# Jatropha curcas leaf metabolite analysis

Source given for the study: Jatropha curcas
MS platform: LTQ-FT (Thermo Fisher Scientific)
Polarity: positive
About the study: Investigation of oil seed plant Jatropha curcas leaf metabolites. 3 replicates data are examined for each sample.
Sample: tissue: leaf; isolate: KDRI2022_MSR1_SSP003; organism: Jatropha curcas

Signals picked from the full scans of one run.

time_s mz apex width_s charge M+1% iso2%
891 1124.650 4.5e3 7 - - -
893 843.455 3.7e3 19 1 52 -
893 405.447 3.1e3 27 - - -
895 271.189 1.0e4 15 - - -
895 304.641 7.2e3 26 - - -
895 304.634 5.8e3 13 - - -
895 305.142 5.6e3 123 - - -
895 405.208 4.0e3 36 2 46 -
895 391.284 2.8e3 49 - - -
896 540.612 1.1e4 56 - - -
896 309.004 5.2e3 39 - - -
900 271.188 1.5e4 8 - - -
903 235.183 6.3e3 9 - - -
908 305.136 4.3e3 32 - - -
908 311.001 3.6e3 12 - - -
910 540.612 5.8e3 17 3 93 -
912 272.191 2.8e3 31 - - -
913 379.039 1.4e4 15 - - -
913 491.336 3.5e3 29 - - -
924 304.641 7.1e3 33 - - -
924 1124.649 4.1e3 61 - - -
924 553.930 3.4e3 19 - - -
925 236.184 1.0e4 14 - - -
925 311.001 3.9e3 21 - - -
929 249.207 3.9e3 17 - - -
930 377.042 2.1e4 19 - - -
930 470.357 4.4e3 24 - - -
930 405.447 3.3e3 26 - - -
934 405.459 4.6e3 24 - - -
934 415.198 4.3e3 12 - - -
936 379.039 1.9e4 15 - - -
936 311.995 1.0e4 9 - - -
936 304.641 8.5e3 34 - - -
936 540.612 8.0e3 41 - - -
936 304.634 6.4e3 21 - - -
936 570.325 5.0e3 118 - - -
936 405.208 4.9e3 27 2 39 -
936 609.237 4.0e3 10 1 41 -
936 832.398 3.4e3 14 - - -
936 579.270 3.3e3 12 - - -
937 391.285 3.0e3 20 - - -
939 271.188 1.4e4 19 - - -
939 266.233 4.8e3 10 - - -
943 311.001 4.6e3 17 - - -
943 405.447 3.3e3 24 - - -
943 609.305 3.3e3 24 - - -
944 305.136 4.9e3 24 - - -
944 818.915 3.9e3 8 - - -
944 382.029 3.8e3 39 - - -
944 635.297 3.0e3 8 - - -
946 539.598 3.0e3 25 - - -
948 213.018 3.0e3 17 - - -
948 821.894 2.7e3 12 - - -
951 405.459 3.7e3 10 - - -
953 266.233 4.2e3 13 - - -
953 404.153 2.8e3 5 - - -
954 208.039 4.2e3 8 - - -
958 469.354 1.8e4 42 1 30 -
958 311.995 1.3e4 22 - - -
958 305.142 5.5e3 46 - - -
958 405.208 5.0e3 22 - - -
958 1103.703 3.9e3 8 - - -
958 405.199 3.1e3 12 - - -
959 553.596 1.3e4 42 - - -
959 631.263 1.1e4 79 - - -
959 380.022 9.6e3 337 - - -
959 381.036 8.7e3 20 - - -
959 304.634 8.0e3 24 - - -
959 551.352 3.6e3 8 - - -
959 413.266 2.9e3 35 - - -
963 249.206 5.4e3 7 - - -
963 541.281 3.2e3 55 - - -
964 311.995 1.2e4 7 - - -
964 832.398 3.2e3 30 - - -
964 213.018 3.1e3 7 - - -
964 415.197 2.7e3 24 - - -
966 470.357 6.1e3 14 - - -
966 309.004 5.5e3 20 - - -
966 382.029 4.4e3 18 - - -
966 266.233 4.1e3 10 - - -
968 359.749 3.0e3 30 - - -
969 236.182 4.1e3 52 - - -
973 553.931 5.2e3 37 - - -
973 266.233 4.0e3 10 - - -
974 304.635 5.4e3 12 - - -
974 405.207 5.0e3 8 - - -
974 405.196 4.2e3 10 - - -
974 405.447 3.9e3 10 - - -
976 1124.650 3.8e3 13 - - -
981 379.039 1.9e4 52 - - -
981 311.995 1.3e4 24 - - -
981 553.262 1.2e4 83 - - -
981 304.641 8.4e3 35 - - -
981 405.459 4.4e3 34 - - -
983 470.357 5.8e3 40 - - -
983 309.004 5.3e3 29 - - -
990 266.233 4.6e3 31 - - -
990 415.448 3.0e3 22 - - -
991 491.336 5.5e3 121 - - -
991 305.142 5.0e3 40 - - -
991 382.029 4.3e3 20 - - -
991 551.352 2.8e3 25 - - -
993 305.136 5.1e3 35 - - -
993 405.459 3.9e3 22 - - -
993 608.275 2.7e3 18 - - -
995 249.206 7.1e3 35 - - -
1000 391.284 2.8e3 28 - - -
1001 208.039 6.6e3 8 - - -
1001 309.004 5.4e3 13 - - -
1001 405.208 4.7e3 27 - - -
1001 1061.257 4.3e3 7 - - -
1003 235.183 7.2e3 7 - - -
1003 832.397 3.1e3 10 - - -
1005 311.001 4.4e3 47 - - -
1006 311.992 2.9e3 12 - - -
1011 867.214 8.8e3 12 1 57 -
1011 540.947 8.5e3 27 - - -
1011 889.197 5.3e3 11 - - -
1011 415.198 4.2e3 13 - - -
1011 832.899 3.0e3 50 - - -
1013 405.208 4.4e3 22 - - -
1013 867.197 3.9e3 7 - - -
1015 359.755 3.5e3 26 - - -
1016 304.641 8.2e3 26 - - -
1016 811.903 4.2e3 27 - - -
1016 213.018 2.8e3 10 - - -
1018 271.189 1.3e4 8 - - -
1018 208.039 6.8e3 20 - - -
1018 309.004 5.9e3 38 - - -
1018 821.390 3.3e3 17 1 53 -
1019 304.635 6.7e3 10 - - -
1019 382.029 5.2e3 21 - - -
1019 304.645 3.6e3 12 - - -
1023 271.188 1.6e4 79 - - -
1023 305.136 4.7e3 18 - - -
1023 405.459 4.4e3 25 - - -
1023 208.038 3.0e3 35 - - -
1028 757.198 9.5e3 8 - - -
1029 405.196 4.2e3 28 - - -
1029 405.208 3.9e3 8 2 55 -
1029 779.181 3.9e3 7 - - -
1029 405.447 3.8e3 42 - - -
1033 382.029 3.4e3 12 - - -
1040 379.039 1.5e4 18 - - -
1041 220.118 4.0e3 7 - - -
1043 304.641 8.4e3 18 - - -
1043 541.281 3.9e3 25 - - -
1045 271.188 1.5e4 20 - - -
1045 311.995 1.5e4 45 - - -
1045 610.275 1.4e4 424 - - -
1045 540.612 1.2e4 37 - - -
1045 236.180 4.5e3 18 - - -
1045 305.136 4.4e3 22 - - -
1045 405.208 4.1e3 15 2 37 -
1045 359.756 3.0e3 12 - - -
1046 469.354 1.7e4 102 1 35 -
1046 405.196 4.2e3 16 - - -
1048 304.641 8.8e3 25 2 60 -
1048 208.039 6.2e3 34 - - -
1048 377.032 5.9e3 133 - - -
1048 266.233 4.7e3 32 - - -
1048 812.422 4.6e3 15 - - -
1048 818.914 3.0e3 12 - - -
1049 415.449 3.8e3 30 - - -
1053 304.634 7.1e3 14 2 57 -
1053 511.142 4.3e3 7 - - -
1053 415.198 4.1e3 32 - - -
1053 1146.755 3.2e3 59 - - -
1053 829.390 2.7e3 18 - - -
1055 379.039 1.7e4 15 - - -
1055 405.196 4.5e3 12 - - -
1061 305.136 3.9e3 5 - - -
1061 382.029 3.6e3 10 - - -
1063 249.206 7.9e3 75 - - -
1063 470.357 6.1e3 54 - - -
1063 266.233 4.6e3 7 - - -
1063 818.413 2.9e3 25 - - -
1065 405.208 5.2e3 32 2 29 -
1065 296.971 3.2e3 34 - - -
1072 359.754 2.8e3 17 - - -
1077 309.004 6.3e3 31 - - -
1077 382.029 4.6e3 10 - - -
1077 405.447 3.1e3 7 - - -
1077 324.207 2.7e3 52 - - -
1078 379.039 1.9e4 10 - - -
1078 304.641 1.0e4 8 - - -
1078 304.634 7.5e3 6 - - -
1078 311.001 5.2e3 13 - - -
1078 405.196 5.1e3 20 2 39 -
1078 608.267 5.0e3 73 - - -
1078 1124.648 4.7e3 88 - - -
1078 266.233 3.9e3 20 - - -
1078 539.595 3.8e3 10 - - -
1078 213.018 2.9e3 25 - - -
1080 235.183 8.4e3 6 - - -
1082 405.207 4.3e3 10 - - -
1083 271.189 1.0e4 10 - - -
1085 379.039 1.7e4 16 - - -
1087 309.991 9.4e3 127 - - -
1087 381.036 8.6e3 56 - - -
